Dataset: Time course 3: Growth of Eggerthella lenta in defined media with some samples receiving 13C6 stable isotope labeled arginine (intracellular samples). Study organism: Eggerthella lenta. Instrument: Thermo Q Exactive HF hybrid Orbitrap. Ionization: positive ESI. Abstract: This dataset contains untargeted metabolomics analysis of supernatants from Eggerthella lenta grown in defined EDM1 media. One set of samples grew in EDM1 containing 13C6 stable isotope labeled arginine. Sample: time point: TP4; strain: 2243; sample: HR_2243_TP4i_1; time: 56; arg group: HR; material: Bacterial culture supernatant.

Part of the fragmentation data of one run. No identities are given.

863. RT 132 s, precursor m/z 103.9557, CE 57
top: 62.9293

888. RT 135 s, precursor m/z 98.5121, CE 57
top: 56.9425 / 72.9372 | high: 90.9478 | mid: 55.9347 | low: 56.0498 / 57.9351 / 70.0651 / 73.9377

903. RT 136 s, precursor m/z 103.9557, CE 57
top: 62.9293

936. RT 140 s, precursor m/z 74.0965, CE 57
top: 74.0966

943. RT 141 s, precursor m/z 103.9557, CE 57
top: 62.9293

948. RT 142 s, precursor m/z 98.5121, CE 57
top: 56.9425 / 72.9373 | high: 55.9347 / 90.9479 | low: 56.0497 / 57.9351 / 57.9429 / 70.0654 / 73.9377

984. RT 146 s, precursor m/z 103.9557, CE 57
top: 62.9293

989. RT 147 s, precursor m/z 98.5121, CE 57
top: 56.9425 / 72.9372 | high: 55.9347 / 90.9478 | low: 57.9351 / 57.9429 / 70.0655 / 73.9378

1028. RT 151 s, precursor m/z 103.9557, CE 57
top: 62.9293

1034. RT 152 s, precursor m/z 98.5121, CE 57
top: 56.9425 / 72.9372 | high: 55.9347 / 90.9478 | low: 57.9350 / 70.0653 / 73.9377

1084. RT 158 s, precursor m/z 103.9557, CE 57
top: 62.9293

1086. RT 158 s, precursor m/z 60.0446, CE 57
top: 50.7380

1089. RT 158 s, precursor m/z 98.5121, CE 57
top: 56.9425 / 72.9373 | high: 90.9479 | mid: 55.9347 | low: 56.0497 / 57.9351 / 57.9429 / 70.0652 / 73.9377 / 74.9530

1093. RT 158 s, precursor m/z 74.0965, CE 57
top: 74.0965

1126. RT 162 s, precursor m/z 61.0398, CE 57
top: 61.0399

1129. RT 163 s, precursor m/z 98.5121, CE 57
top: 56.9425 / 72.9372 | high: 55.9347 / 90.9478 | low: 57.9351 / 57.9429 / 70.0653

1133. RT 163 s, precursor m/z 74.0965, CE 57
top: 74.0965 | low: 73.0350 / 74.0603

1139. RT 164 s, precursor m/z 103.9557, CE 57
top: 62.9293

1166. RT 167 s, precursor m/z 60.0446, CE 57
top: 55.3598

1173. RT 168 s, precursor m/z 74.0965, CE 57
top: 74.0965 | low: 74.0603

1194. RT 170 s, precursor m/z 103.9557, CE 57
top: 62.9293

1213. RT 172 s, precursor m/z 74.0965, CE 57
top: 74.0965

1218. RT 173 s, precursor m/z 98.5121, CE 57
top: 56.9425 / 72.9372 | high: 55.9347 / 90.9478 | low: 57.9351 / 57.9429 / 70.0653

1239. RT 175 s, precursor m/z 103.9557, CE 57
top: 62.9293

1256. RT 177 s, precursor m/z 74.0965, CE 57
top: 74.0966

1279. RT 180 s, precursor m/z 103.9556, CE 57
top: 62.9293

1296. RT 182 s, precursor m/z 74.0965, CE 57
top: 74.0966

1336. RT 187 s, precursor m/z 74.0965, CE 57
top: 74.0965

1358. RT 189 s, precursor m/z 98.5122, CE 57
top: 56.9425 / 72.9373 | high: 55.9347 / 90.9478 | low: 57.9351 / 70.0653 / 73.9376

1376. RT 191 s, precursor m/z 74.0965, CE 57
top: 74.0965

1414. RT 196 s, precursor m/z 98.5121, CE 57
top: 56.9425 / 72.9372 | high: 90.9478 | mid: 55.9347 | low: 57.9350 / 70.0653 / 73.9377

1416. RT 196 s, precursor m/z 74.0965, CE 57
top: 74.0965

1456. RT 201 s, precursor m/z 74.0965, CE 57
top: 74.0966

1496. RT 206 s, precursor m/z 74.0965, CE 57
top: 74.0965

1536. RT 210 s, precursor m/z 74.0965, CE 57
top: 74.0965 | low: 74.0603

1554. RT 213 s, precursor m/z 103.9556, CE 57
top: 62.9293

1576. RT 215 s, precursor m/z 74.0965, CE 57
top: 74.0966

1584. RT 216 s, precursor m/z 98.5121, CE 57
top: 56.9425 / 72.9373 | high: 90.9479 | mid: 55.9347 | low: 57.9351 / 57.9428 / 70.0652 / 73.9375

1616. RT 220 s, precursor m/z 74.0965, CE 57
top: 74.0965

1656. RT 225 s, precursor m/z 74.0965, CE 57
top: 74.0965

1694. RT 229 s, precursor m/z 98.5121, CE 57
top: 56.9425 / 72.9372 | high: 55.9347 / 90.9478 | low: 57.9351 / 70.0653

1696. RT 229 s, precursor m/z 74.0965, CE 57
top: 74.0965

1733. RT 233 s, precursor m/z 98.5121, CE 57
top: 56.9425 / 72.9373 | high: 55.9347 / 90.9478 | low: 57.9352 / 70.0657

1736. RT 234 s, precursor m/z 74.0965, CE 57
top: 74.0965

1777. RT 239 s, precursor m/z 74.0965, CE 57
top: 74.0965

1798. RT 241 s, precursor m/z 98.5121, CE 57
top: 56.9425 / 72.9373 | high: 55.9347 / 90.9479 | low: 57.9351 / 57.9430 / 70.0653 / 73.9378

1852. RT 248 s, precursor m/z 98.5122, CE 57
top: 56.9425 / 72.9373 | high: 55.9347 / 90.9479 | low: 57.9351 / 57.9430 / 73.9378 / 74.9531

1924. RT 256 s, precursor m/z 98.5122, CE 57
top: 56.9425 / 72.9373 | high: 55.9347 / 90.9479 | low: 57.9351 / 57.9430

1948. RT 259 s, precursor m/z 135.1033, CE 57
top: 74.0787 | mid: 135.1031

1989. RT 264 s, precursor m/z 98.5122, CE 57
top: 56.9425 / 72.9373 | high: 55.9347 / 90.9479 | low: 57.9351 / 57.9429 / 73.9376

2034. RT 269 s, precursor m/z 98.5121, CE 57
top: 56.9425 / 72.9373 | high: 55.9347 / 90.9479 | low: 57.9351 / 57.9429 / 73.9377

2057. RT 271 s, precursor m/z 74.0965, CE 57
top: 74.0966 | low: 58.0653

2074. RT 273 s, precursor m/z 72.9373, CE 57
top: 55.0545 / 56.0498 | high: 57.0576 | mid: 56.0579 | low: 53.3192 / 53.6933 / 58.8436 / 63.6910 / 72.9371

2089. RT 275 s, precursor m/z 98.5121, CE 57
top: 56.9425 / 72.9373 | high: 55.9347 / 90.9478 | low: 57.9352 / 57.9430 / 73.9377

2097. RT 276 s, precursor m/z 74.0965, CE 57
top: 74.0965 | low: 58.0654

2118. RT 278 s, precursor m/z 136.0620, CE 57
top: 136.0621 | mid: 65.0388 / 91.0542 / 109.0107 / 119.0356 | low: 92.0243 / 118.0650

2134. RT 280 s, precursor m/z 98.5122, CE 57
top: 56.9425 / 72.9373 | high: 55.9347 / 90.9479 | low: 57.9351 / 57.9430

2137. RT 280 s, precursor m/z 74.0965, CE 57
top: 74.0965

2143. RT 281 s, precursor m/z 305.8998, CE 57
top: 53.5654 / 53.7278 / 64.2841 / 69.4603 / 72.9373 / 80.1885 / 83.9277 / 118.3281 / 121.1960 / 121.5928 / 179.7736

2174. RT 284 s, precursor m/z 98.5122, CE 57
top: 56.9425 / 72.9373 | high: 90.9478 | mid: 55.9347 | low: 57.9350 / 73.9377

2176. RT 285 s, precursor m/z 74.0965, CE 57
top: 74.0966

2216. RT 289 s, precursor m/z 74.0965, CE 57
top: 74.0966

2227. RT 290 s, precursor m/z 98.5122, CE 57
top: 56.9425 / 72.9373 | high: 55.9347 / 90.9479 | low: 57.9352 / 57.9430 / 73.9378

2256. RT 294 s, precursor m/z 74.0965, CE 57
top: 74.0965 | low: 74.0602

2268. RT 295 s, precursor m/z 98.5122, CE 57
top: 56.9425 / 72.9373 | high: 90.9479 | mid: 55.9347 | low: 57.9349 / 57.9429 / 73.9378 / 82.0653

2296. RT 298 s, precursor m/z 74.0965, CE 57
top: 74.0966

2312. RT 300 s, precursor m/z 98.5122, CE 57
top: 56.9425 / 72.9373 | high: 55.9347 / 90.9478 | low: 57.9350 / 57.9429 / 73.9376 / 74.9528

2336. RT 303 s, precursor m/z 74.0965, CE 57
top: 74.0966

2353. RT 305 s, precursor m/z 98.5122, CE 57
top: 56.9425 / 72.9373 | high: 55.9347 / 90.9479 | low: 57.9350 / 57.9428 / 73.9377

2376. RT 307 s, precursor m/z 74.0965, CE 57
top: 74.0966

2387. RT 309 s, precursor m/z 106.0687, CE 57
top: 64.9275 | low: 60.0447 / 60.0810 / 89.0420 / 106.0656

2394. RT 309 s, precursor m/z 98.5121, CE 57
top: 56.9425 / 72.9372 | high: 55.9347 / 90.9478 | low: 57.9351 / 57.9430 / 73.9378

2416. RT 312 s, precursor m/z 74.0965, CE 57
top: 74.0965

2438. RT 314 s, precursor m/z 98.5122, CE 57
top: 56.9425 / 72.9373 | high: 55.9347 / 90.9479 | low: 57.9351 / 57.9430 / 73.9379

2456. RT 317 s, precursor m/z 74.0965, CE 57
top: 74.0966

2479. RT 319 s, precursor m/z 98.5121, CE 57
top: 56.9425 / 72.9373 | high: 55.9347 / 90.9478 | low: 57.9350

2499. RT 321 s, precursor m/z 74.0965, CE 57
top: 74.0965

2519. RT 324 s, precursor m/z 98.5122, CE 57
top: 56.9425 / 72.9373 | high: 55.9347 / 90.9479 | low: 57.9350 / 73.9378

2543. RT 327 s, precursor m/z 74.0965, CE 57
top: 74.0965

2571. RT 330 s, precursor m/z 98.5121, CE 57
top: 56.9425 / 72.9372 | high: 90.9478 | mid: 55.9347 | low: 57.9350 / 70.0653

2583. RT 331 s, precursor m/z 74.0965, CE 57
top: 74.0965

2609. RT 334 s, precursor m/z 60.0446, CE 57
top: 60.0447 / 60.0640 | mid: 60.0557

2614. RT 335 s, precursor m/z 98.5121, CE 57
top: 72.9372 / 90.9478 | high: 55.9347 / 56.9425 | low: 57.9350 / 70.0651 / 73.9374

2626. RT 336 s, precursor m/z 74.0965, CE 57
top: 74.0965 | low: 57.0449

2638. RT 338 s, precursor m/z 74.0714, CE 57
top: 74.0965

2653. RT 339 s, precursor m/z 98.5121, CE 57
top: 72.9373 / 90.9478 | high: 55.9347 / 56.9425 | low: 57.9350 / 70.0653 / 73.9376

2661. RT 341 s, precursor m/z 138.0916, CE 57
top: 109.0525 / 110.0605 / 138.0919 | mid: 55.9348

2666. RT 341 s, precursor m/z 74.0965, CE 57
top: 74.0965

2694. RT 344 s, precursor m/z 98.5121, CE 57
top: 72.9372 / 90.9478 | high: 55.9347 / 56.9425 | low: 57.9351 / 70.0652

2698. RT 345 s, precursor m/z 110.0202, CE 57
top: 95.0241 | high: 56.0498 / 57.9252 / 70.0652 | mid: 59.9552

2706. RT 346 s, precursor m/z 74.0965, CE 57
top: 74.0965 | low: 74.0602
